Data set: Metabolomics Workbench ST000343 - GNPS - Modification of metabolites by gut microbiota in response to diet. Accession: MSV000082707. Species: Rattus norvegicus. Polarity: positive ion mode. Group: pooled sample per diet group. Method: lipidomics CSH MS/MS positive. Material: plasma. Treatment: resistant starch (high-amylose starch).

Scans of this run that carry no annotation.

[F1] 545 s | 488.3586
45.0344/161, 57.0712/999, 80.9435/324,
123.0381/537, 133.0797/229, 144.8969/330,
217.1603/314, 236.0251/123, 246.0090/286,
277.2172/196, 280.2904/241, 295.2075/130,
315.1817/116, 323.7487/130, 356.3314/139,
360.7320/117, 363.2287/418, 449.7112/247

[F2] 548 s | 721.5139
45.9176/76, 59.0630/999, 131.9690/77,
136.1723/71, 180.8247/58, 236.1985/161,
253.8972/59, 309.1241/66, 330.9039/177,
397.2657/994, 397.3403/144, 468.0038/63,
470.1462/61, 491.7358/66, 495.2704/237,
509.2888/66, 545.7742/77, 605.4670/63

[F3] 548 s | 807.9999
67.0592/189, 101.0900/94, 107.0131/138,
213.9968/103, 222.9573/426, 388.0289/149,
397.2809/117, 411.7398/138, 422.6985/115,
425.4895/95, 448.8892/149, 519.2229/102,
541.9034/95, 548.5693/95, 566.4713/181,
597.2706/99, 664.4896/105, 808.0007/999

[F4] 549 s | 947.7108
112.0150/453, 194.8420/313, 231.1671/314,
262.2325/339, 318.1469/337, 371.9013/315,
375.7995/315, 381.4373/558, 407.7868/362,
448.3461/436, 475.9308/315, 492.9477/352,
759.9703/316, 779.1227/316, 811.0980/999,
811.1891/322, 836.1488/366, 882.2763/350

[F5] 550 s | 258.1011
42.9044/81, 58.0639/305, 58.0823/83,
65.0411/718, 77.0376/311, 86.9797/71,
92.0502/213, 93.0565/999, 106.0651/998,
106.1005/368, 106.1323/104, 148.0539/438,
183.1175/97, 240.0807/103

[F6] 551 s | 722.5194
42.0358/371, 59.0590/779, 60.0616/232,
60.0792/554, 154.0961/166, 332.7045/216,
377.1147/147, 397.2650/999, 407.2769/235,
440.1993/160, 489.2936/148, 491.3031/139,
526.1741/139, 607.3836/676, 626.3026/270,
657.9280/186, 662.0516/143, 663.4938/270

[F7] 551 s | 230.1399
64.9179/275, 93.0648/499, 107.0671/636,
114.0475/300, 148.1053/245, 149.0323/421,
149.0843/999, 149.1220/445, 151.9475/244,
156.1179/244, 157.0955/245, 178.9603/302,
189.1081/644, 230.1396/490

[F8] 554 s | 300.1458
69.8885/81, 79.0538/195, 87.0632/295,
93.0583/929, 93.0785/346, 94.0926/81,
106.0628/999, 119.0000/65, 148.0783/75,
150.0368/83, 163.8698/70, 190.1240/178,
298.1648/66, 300.1455/248

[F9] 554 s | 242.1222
78.0381/166, 81.0526/54, 93.0594/69,
94.0611/83, 104.0468/198, 106.0681/999,
108.0849/73, 108.9301/52, 112.8668/54,
129.0100/58, 150.0307/230, 150.1036/65,
166.0281/244, 166.0766/106, 168.0440/79,
205.0989/59

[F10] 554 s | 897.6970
324.7693/78, 341.1501/77, 412.9335/369,
418.3868/72, 452.6642/71, 615.4556/131,
633.3281/72, 672.0440/101, 720.5289/72,
760.3810/79, 765.9752/83, 781.4664/171,
792.5582/168, 792.6296/85, 818.2755/128,
827.9707/190, 870.6286/101, 897.6845/999

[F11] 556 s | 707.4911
45.0449/999, 51.9540/43, 200.1438/160,
238.8549/67, 246.7717/68, 303.1845/43,
399.1034/81, 440.4931/57, 452.7252/59,
481.4193/49, 506.7775/46, 551.3011/206,
552.6266/50, 578.1240/43, 593.7097/43,
663.4854/59, 665.2914/43, 672.2730/50

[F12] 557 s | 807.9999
86.0934/86, 157.1100/51, 168.8520/54,
190.9250/59, 236.9575/77, 245.7664/55,
270.8981/115, 364.7358/51, 387.2204/67,
434.2446/290, 457.0990/61, 488.6962/49,
574.3734/81, 652.0092/55, 690.0826/57,
731.2835/51, 747.6844/50, 807.9914/999
